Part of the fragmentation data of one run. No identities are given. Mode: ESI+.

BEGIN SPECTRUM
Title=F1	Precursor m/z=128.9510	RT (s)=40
# MZ,Height
106.0042,100.0
87.9935,80.8
101.0253,43.2
69.9829,26.3
105.0033,20.5
83.0146,20.1
86.9926,17.0
124.0149,11.2
119.0361,10.2
68.9821,5.7
100.0244,4.4
59.9986,4.0
123.0139,2.1
82.0137,2.0
78.0091,1.9
118.0350,1.1
END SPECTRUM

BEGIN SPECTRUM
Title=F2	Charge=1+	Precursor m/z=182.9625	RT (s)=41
# MZ,Height
72.9369,100.0
113.9636,95.2
90.9475,45.5
56.9421,38.6
134.9987,17.2
162.9938,9.7
116.9883,8.1
131.9740,7.6
144.9834,7.0
136.9966,6.1
95.0488,5.8
86.9925,4.4
105.0031,4.4
55.9343,3.6
114.9480,3.3
82.0137,3.2
100.0242,3.0
119.0188,2.7
END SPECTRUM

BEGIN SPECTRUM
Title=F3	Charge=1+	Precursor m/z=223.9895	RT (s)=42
# MZ,Height
190.9888,100.0
134.9989,99.5
162.9939,92.7
116.9883,65.9
144.9833,40.8
172.9784,32.5
218.9840,24.3
98.9776,21.5
153.0096,14.8
200.9732,11.8
126.9728,8.9
154.9672,5.7
68.9820,5.2
86.9926,4.2
190.9686,2.2
191.0184,2.1
62.9877,1.4
END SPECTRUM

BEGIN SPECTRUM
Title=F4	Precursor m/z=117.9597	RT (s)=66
# MZ,Height
58.0651,100.0
59.0729,63.0
76.9329,5.9
59.9301,2.4
94.9435,2.2
95.0490,1.4
END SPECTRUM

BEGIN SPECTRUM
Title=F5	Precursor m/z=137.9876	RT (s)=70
# MZ,Height
55.9347,100.0
121.0657,28.0
103.0548,21.7
93.0704,20.2
91.0547,19.2
95.0497,17.8
77.0390,4.0
96.9614,3.1
128.9517,2.7
114.9720,2.3
53.0389,1.3
END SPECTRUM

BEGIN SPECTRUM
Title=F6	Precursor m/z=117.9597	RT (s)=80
# MZ,Height
58.0649,100.0
59.0728,63.3
76.9328,6.9
59.9300,3.1
94.9434,2.7
END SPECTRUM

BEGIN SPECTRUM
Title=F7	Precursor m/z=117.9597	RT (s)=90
# MZ,Height
58.0650,100.0
59.0728,61.6
76.9328,6.2
59.9301,3.1
94.9434,2.6
END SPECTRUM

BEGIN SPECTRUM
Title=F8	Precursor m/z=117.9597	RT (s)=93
# MZ,Height
58.0650,100.0
59.0728,64.3
76.9328,6.4
59.9301,3.7
94.9435,3.2
END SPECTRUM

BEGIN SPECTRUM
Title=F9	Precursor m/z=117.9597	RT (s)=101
# MZ,Height
58.0650,100.0
59.0728,60.7
76.9328,6.4
59.9301,3.1
94.9435,2.6
END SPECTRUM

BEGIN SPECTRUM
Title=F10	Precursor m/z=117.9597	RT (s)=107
# MZ,Height
58.0650,100.0
59.0728,64.1
76.9328,6.2
59.9301,3.4
94.9434,2.6
57.9347,1.0
END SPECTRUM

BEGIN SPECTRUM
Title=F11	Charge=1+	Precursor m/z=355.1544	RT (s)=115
# MZ,Height
135.0449,100.0
149.0608,60.8
167.0717,29.1
201.0925,15.6
181.0875,11.8
218.0964,11.6
173.0612,11.5
133.0655,10.1
202.1012,9.8
151.0761,9.0
165.0918,9.0
187.0760,8.7
131.0493,8.4
179.0717,8.2
192.0795,8.1
267.0675,7.7
162.0679,7.5
175.0766,7.1
END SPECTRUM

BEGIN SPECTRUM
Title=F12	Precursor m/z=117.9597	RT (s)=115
# MZ,Height
58.0654,100.0
59.0732,63.2
76.9333,6.2
59.9305,3.0
94.9441,2.8
END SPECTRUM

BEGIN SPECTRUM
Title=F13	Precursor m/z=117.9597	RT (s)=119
# MZ,Height
58.0654,100.0
59.0732,62.7
76.9333,6.4
59.9305,3.5
94.9440,2.9
END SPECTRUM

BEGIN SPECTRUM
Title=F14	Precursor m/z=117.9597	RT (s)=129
# MZ,Height
58.0650,100.0
59.0728,63.2
76.9328,6.1
59.9301,2.9
94.9434,2.4
END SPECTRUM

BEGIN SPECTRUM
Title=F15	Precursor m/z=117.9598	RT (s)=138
# MZ,Height
58.0650,100.0
59.0728,64.3
76.9328,6.4
59.9301,3.2
94.9434,2.6
END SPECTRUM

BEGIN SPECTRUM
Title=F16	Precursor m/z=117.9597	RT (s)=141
# MZ,Height
58.0650,100.0
59.0728,63.9
76.9328,5.8
59.9301,2.7
94.9434,2.5
END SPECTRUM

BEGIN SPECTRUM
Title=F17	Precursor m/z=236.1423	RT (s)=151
# MZ,Height
148.0475,100.0
147.0442,53.1
72.0806,48.1
120.0526,24.0
73.0840,21.4
119.0492,17.8
91.0541,4.8
89.1072,4.3
92.0575,4.3
90.1106,2.5
END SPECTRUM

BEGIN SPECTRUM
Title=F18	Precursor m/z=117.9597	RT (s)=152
# MZ,Height
58.0650,100.0
59.0728,62.8
76.9328,5.6
59.9301,2.8
94.9434,2.5
END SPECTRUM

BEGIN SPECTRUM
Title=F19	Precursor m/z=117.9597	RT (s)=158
# MZ,Height
58.0650,100.0
59.0728,63.0
76.9328,5.8
59.9301,2.9
94.9434,2.5
END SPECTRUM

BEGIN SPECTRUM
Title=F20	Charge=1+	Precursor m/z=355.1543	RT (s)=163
# MZ,Height
135.0451,100.0
149.0609,79.4
167.0716,35.9
201.0926,17.4
218.0959,17.2
151.0761,15.4
165.0923,14.0
133.0652,13.5
161.0603,13.3
131.0496,12.9
314.1171,12.9
202.0998,11.7
187.0759,11.6
181.0864,11.5
171.0816,10.9
173.0607,9.9
205.0869,8.2
162.0688,7.8
END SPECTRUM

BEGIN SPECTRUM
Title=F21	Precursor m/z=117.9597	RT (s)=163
# MZ,Height
58.0650,100.0
59.0728,62.1
76.9328,5.2
59.9301,2.4
94.9434,2.3
END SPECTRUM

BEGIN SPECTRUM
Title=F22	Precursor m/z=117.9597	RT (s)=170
# MZ,Height
58.0650,100.0
59.0728,63.2
76.9328,4.8
91.0541,2.7
94.9433,2.1
59.9301,2.0
END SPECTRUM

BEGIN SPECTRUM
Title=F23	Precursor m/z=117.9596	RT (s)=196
# MZ,Height
58.0650,100.0
59.0728,64.2
76.9328,5.4
94.9434,2.1
59.9301,2.0
END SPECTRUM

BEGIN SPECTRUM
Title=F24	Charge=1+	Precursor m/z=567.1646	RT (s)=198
# MZ,Height
193.0863,100.0
161.0601,74.8
223.0434,40.3
211.0431,19.6
312.1243,15.5
224.0513,15.2
377.1063,14.2
327.1245,13.3
192.0789,13.2
179.0173,12.7
191.0704,12.5
295.0986,12.0
137.0596,10.9
241.0536,9.8
209.0268,5.9
133.0645,4.6
END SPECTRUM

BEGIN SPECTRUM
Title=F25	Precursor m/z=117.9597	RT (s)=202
# MZ,Height
58.0650,100.0
59.0728,64.8
76.9328,4.2
59.9301,1.9
94.9435,1.6
END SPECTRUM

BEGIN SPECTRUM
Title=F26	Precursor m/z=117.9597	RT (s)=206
# MZ,Height
58.0654,100.0
59.0732,63.8
76.9333,3.9
59.9305,2.0
94.9440,1.5
END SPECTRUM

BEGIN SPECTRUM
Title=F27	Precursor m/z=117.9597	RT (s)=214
# MZ,Height
58.0650,100.0
59.0728,63.7
76.9328,3.8
59.9301,1.6
94.9434,1.6
END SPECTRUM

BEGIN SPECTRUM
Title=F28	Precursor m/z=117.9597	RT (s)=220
# MZ,Height
58.0650,100.0
59.0728,62.6
76.9329,3.3
59.9301,1.5
94.9434,1.4
END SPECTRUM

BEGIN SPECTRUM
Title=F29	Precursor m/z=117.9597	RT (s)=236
# MZ,Height
58.0651,100.0
59.0729,62.6
76.9329,3.5
95.0491,2.2
94.9434,1.9
59.9301,1.8
END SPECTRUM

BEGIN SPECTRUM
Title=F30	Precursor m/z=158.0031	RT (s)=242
# MZ,Height
78.9974,100.0
97.0081,61.5
74.9378,32.1
106.9925,21.7
75.9357,18.0
92.9487,14.4
93.9463,11.3
60.9867,10.8
53.9393,8.4
125.0029,6.6
58.0654,6.2
70.9421,4.6
70.0654,4.2
116.9677,4.0
57.0702,3.3
95.0857,3.2
88.9534,3.0
67.9607,2.6
END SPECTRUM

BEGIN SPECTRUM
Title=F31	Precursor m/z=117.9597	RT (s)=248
# MZ,Height
58.0651,100.0
59.0729,63.6
76.9329,3.3
59.9302,1.4
94.9435,1.2
END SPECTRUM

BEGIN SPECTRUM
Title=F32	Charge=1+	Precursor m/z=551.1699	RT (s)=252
# MZ,Height
161.0610,100.0
193.0875,85.7
191.0720,32.0
295.0987,18.9
192.0798,16.6
327.1260,12.8
173.0611,12.6
133.0655,11.7
123.0450,11.5
134.0274,10.1
190.0871,6.4
277.0865,5.7
167.0712,5.1
99.8830,4.4
97.0821,3.8
END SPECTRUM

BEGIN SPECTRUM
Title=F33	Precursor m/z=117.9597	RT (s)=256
# MZ,Height
58.0650,100.0
59.0728,62.3
76.9328,3.6
59.9301,1.5
94.9434,1.3
END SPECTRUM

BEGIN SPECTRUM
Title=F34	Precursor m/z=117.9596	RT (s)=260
# MZ,Height
58.0654,100.0
59.0732,63.5
76.9333,3.5
94.9440,1.5
59.9305,1.5
END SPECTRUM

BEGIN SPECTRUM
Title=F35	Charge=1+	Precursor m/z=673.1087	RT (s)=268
# MZ,Height
426.0033,100.0
354.9896,71.9
409.0009,59.4
522.0453,53.6
438.0031,49.5
385.0007,46.8
487.0320,42.3
382.9852,40.9
383.9942,40.7
427.0109,39.5
402.0034,36.4
436.9961,34.8
395.9927,34.7
410.0075,31.1
414.0039,28.0
371.9918,27.1
370.9840,26.8
411.9881,22.7
END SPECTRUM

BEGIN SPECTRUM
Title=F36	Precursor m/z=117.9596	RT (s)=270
# MZ,Height
58.0650,100.0
59.0728,63.3
76.9329,3.4
59.9301,1.7
94.9434,1.7
END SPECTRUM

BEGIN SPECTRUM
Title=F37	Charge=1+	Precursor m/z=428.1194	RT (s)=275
# MZ,Height
192.0304,100.0
164.0354,48.7
201.0407,44.8
276.0527,19.0
204.0304,18.6
220.0240,10.2
247.0813,6.1
300.8171,5.7
266.0675,5.2
230.0090,5.0
276.2950,5.0
308.0791,4.5
END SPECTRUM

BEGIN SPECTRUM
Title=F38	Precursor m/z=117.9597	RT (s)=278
# MZ,Height
58.0650,100.0
59.0728,63.8
76.9328,3.2
59.9301,1.3
94.9434,1.0
END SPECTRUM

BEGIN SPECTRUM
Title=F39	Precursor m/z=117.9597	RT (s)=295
# MZ,Height
58.0650,100.0
59.0728,63.9
76.9328,3.1
95.0489,1.6
59.9301,1.5
94.9434,1.4
END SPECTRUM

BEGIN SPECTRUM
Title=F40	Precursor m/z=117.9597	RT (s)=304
# MZ,Height
58.0654,100.0
59.0732,62.9
76.9333,2.9
59.9305,1.4
94.9440,1.4
END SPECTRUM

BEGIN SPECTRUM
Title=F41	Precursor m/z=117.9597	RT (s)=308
# MZ,Height
58.0650,100.0
59.0728,63.3
76.9328,2.9
94.9434,1.5
59.9301,1.5
95.0489,1.0
END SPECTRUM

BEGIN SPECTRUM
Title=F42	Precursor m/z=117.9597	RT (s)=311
# MZ,Height
58.0650,100.0
59.0728,62.6
76.9329,3.0
59.9301,1.2
94.9434,1.1
END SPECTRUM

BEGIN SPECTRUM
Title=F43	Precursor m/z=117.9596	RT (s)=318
# MZ,Height
58.0650,100.0
59.0728,62.5
76.9329,2.4
59.9301,1.5
94.9435,1.0
END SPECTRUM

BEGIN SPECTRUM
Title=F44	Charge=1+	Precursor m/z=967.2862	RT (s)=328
# MZ,Height
177.0548,100.0
313.0712,48.3
487.1021,25.9
145.0284,22.9
201.0547,21.0
415.1031,19.0
433.1129,16.6
325.1073,14.3
397.0920,13.7
175.0392,13.5
337.0703,10.8
271.0607,9.0
133.0284,8.9
283.0609,6.2
305.0811,6.0
459.1074,5.9
367.0813,5.8
295.0608,5.8
END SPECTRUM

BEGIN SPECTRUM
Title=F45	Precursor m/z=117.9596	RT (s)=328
# MZ,Height
58.0650,100.0
59.0728,62.7
76.9328,2.9
59.9302,1.4
94.9436,1.1
END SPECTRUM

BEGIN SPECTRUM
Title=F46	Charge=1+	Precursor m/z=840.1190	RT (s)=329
# MZ,Height
147.0441,100.0
512.0222,31.0
426.0038,28.2
487.0347,20.7
411.9895,19.9
383.9951,17.5
409.0029,15.3
438.0055,14.1
395.9947,12.6
407.9918,11.4
504.0356,11.2
370.9863,10.9
468.0119,10.6
410.0105,10.1
384.9998,9.5
528.0392,9.3
119.0492,9.2
427.0110,9.1
END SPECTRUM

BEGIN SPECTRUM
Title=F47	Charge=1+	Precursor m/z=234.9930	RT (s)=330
# MZ,Height
105.0333,100.0
55.9343,85.9
132.0527,14.1
181.9660,8.9
57.0698,7.0
131.0494,7.0
104.0577,6.5
149.9764,4.2
77.0387,4.2
105.0701,4.0
167.9863,3.9
95.0489,3.9
119.0849,3.5
103.0545,3.5
END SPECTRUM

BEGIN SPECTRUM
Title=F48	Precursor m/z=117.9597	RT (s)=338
# MZ,Height
58.0650,100.0
59.0728,63.7
76.9328,2.9
95.0491,1.5
59.9301,1.5
END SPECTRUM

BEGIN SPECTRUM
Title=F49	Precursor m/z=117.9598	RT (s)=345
# MZ,Height
58.0651,100.0
59.0729,64.5
76.9329,2.5
59.9302,1.2
94.9435,1.1
95.0492,1.1
END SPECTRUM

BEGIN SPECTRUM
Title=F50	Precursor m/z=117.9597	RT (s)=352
# MZ,Height
58.0650,100.0
59.0728,61.4
76.9328,2.7
59.9301,1.2
94.9434,1.1
END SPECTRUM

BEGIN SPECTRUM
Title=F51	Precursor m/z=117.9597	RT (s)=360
# MZ,Height
58.0650,100.0
59.0728,60.9
76.9328,2.4
59.9301,1.4
END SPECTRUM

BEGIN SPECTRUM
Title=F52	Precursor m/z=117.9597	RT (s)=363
# MZ,Height
58.0650,100.0
59.0728,62.0
95.0490,3.2
76.9328,2.3
94.9434,1.2
59.9301,1.1
END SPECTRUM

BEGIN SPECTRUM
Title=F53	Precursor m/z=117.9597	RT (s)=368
# MZ,Height
58.0654,100.0
59.0732,64.3
76.9333,2.7
95.0497,2.1
59.9306,1.3
94.9441,1.1
END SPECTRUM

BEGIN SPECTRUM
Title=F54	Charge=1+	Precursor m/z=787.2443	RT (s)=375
# MZ,Height
313.0709,100.0
167.0700,40.8
295.0604,19.5
337.0704,15.0
209.0807,10.9
415.1028,10.2
397.0932,9.1
379.0822,8.1
271.0602,8.0
361.0706,7.0
283.0600,6.4
184.0730,4.0
177.0547,3.8
605.1628,3.8
325.0699,3.0
333.0769,2.8
311.0503,2.1
351.0875,1.9
END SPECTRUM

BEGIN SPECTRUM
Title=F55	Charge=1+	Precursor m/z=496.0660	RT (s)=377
# MZ,Height
266.0237,100.0
308.0344,59.0
293.0112,21.5
320.0343,13.0
251.0009,10.7
305.0113,8.8
185.9611,8.6
284.0343,7.9
250.0285,5.7
321.0399,5.1
194.0929,4.2
318.0546,4.2
270.0186,4.2
265.9904,3.9
311.0212,3.3
187.1595,3.0
308.0710,2.0
END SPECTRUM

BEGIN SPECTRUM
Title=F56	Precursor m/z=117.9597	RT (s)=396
# MZ,Height
58.0650,100.0
59.0728,62.2
76.9329,2.6
59.9301,1.1
END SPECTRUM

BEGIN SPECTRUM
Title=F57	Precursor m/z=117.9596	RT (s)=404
# MZ,Height
58.0650,100.0
59.0728,61.8
76.9328,4.3
59.9301,2.5
95.0490,1.6
94.9435,1.6
END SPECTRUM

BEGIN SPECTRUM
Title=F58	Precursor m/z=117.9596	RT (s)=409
# MZ,Height
58.0653,100.0
59.0732,64.3
76.9333,3.0
95.0496,1.3
59.9305,1.3
94.9439,1.0
END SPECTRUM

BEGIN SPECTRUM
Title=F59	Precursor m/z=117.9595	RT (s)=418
# MZ,Height
58.0650,100.0
59.0728,60.8
76.9328,4.4
59.9301,2.0
94.9432,1.9
95.0489,1.8
END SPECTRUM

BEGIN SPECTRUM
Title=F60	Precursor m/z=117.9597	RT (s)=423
# MZ,Height
58.0649,100.0
59.0727,62.8
76.9327,2.5
59.9300,1.1
END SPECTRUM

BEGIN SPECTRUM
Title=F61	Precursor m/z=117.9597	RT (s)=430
# MZ,Height
58.0651,100.0
59.0729,62.7
76.9329,2.8
59.9302,1.3
END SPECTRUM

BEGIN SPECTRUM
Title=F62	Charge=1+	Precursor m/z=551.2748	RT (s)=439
# MZ,Height
221.0810,100.0
222.0844,66.2
292.1549,17.7
293.1580,16.3
191.0697,15.6
260.1287,8.0
192.0738,7.5
261.1314,6.8
190.0622,5.3
193.0862,5.3
194.0901,3.7
72.0805,3.3
207.0600,2.0
191.0338,1.8
206.0582,1.7
97.8693,1.7
98.0596,1.5
178.0621,1.5
END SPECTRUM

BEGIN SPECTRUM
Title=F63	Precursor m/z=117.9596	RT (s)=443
# MZ,Height
58.0650,100.0
59.0728,64.3
76.9328,3.1
95.0491,1.6
94.9435,1.5
59.9301,1.5
END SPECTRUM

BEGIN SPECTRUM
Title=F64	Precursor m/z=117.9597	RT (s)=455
# MZ,Height
58.0650,100.0
59.0728,64.4
76.9327,3.0
95.0489,1.4
94.9434,1.2
59.9301,1.2
END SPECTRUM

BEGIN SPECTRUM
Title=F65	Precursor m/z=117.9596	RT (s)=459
# MZ,Height
58.0650,100.0
59.0728,61.2
76.9328,3.7
95.0491,2.5
94.9435,1.9
59.9302,1.9
END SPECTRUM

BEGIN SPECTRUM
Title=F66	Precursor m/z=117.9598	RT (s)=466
# MZ,Height
58.0650,100.0
59.0728,62.3
76.9328,2.8
59.9301,1.0
END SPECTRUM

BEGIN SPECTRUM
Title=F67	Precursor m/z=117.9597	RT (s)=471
# MZ,Height
58.0650,100.0
59.0728,62.6
76.9329,2.6
59.9301,1.1
94.9434,1.1
END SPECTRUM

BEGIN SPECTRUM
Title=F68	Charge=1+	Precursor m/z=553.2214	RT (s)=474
# MZ,Height
291.1136,100.0
86.0963,52.6
190.0498,24.2
104.0260,22.3
440.1374,20.7
394.1326,19.6
337.1184,19.5
293.0694,13.7
221.0794,6.8
257.0912,5.4
172.0390,5.0
END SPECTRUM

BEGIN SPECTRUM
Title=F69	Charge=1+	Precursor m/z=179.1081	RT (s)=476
# MZ,Height
55.9343,100.0
95.0490,21.0
128.9507,14.6
114.9715,8.9
96.9608,5.0
91.0542,3.6
88.9682,3.3
95.0857,2.5
114.9480,2.4
146.9613,2.3
68.9425,2.2
132.9586,1.9
81.0698,1.3
79.0541,1.2
151.0128,1.2
103.9420,1.1
END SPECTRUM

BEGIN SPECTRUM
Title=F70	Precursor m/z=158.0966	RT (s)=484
# MZ,Height
78.9968,100.0
97.0074,57.8
74.9373,47.2
158.0966,35.4
75.9353,25.7
92.9479,19.2
106.9917,16.8
93.9458,13.7
60.9863,10.7
57.0698,5.7
125.0025,5.0
58.0650,4.5
70.0652,4.4
115.9636,4.3
67.0542,4.3
72.0807,4.0
120.0233,3.6
95.0852,3.5
END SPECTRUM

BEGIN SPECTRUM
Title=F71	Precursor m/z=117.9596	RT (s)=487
# MZ,Height
58.0654,100.0
59.0732,62.4
76.9333,2.3
59.9305,1.2
END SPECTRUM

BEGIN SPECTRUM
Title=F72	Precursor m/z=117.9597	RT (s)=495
# MZ,Height
58.0651,100.0
59.0729,62.9
76.9330,2.5
59.9302,1.2
94.9436,1.1
END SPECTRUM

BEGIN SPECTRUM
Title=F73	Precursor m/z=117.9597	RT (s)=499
# MZ,Height
58.0650,100.0
59.0728,62.2
76.9328,2.5
59.9300,1.2
94.9434,1.2
95.0490,1.1
END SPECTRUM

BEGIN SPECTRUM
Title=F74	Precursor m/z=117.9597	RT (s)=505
# MZ,Height
58.0650,100.0
59.0728,61.5
76.9328,2.8
59.9302,1.2
94.9435,1.1
END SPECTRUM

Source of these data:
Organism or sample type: Piper
Instrument: Orbitrap ID-X
Preparation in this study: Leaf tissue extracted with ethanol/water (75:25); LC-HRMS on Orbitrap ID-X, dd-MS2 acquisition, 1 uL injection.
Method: LC-HRMS Orbitrap ID-X, dd-MS2, 1 uL injection
Extract: ethanol/water 75:25
Material: leaf
Data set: Piper Plants LC-HRMS Screening
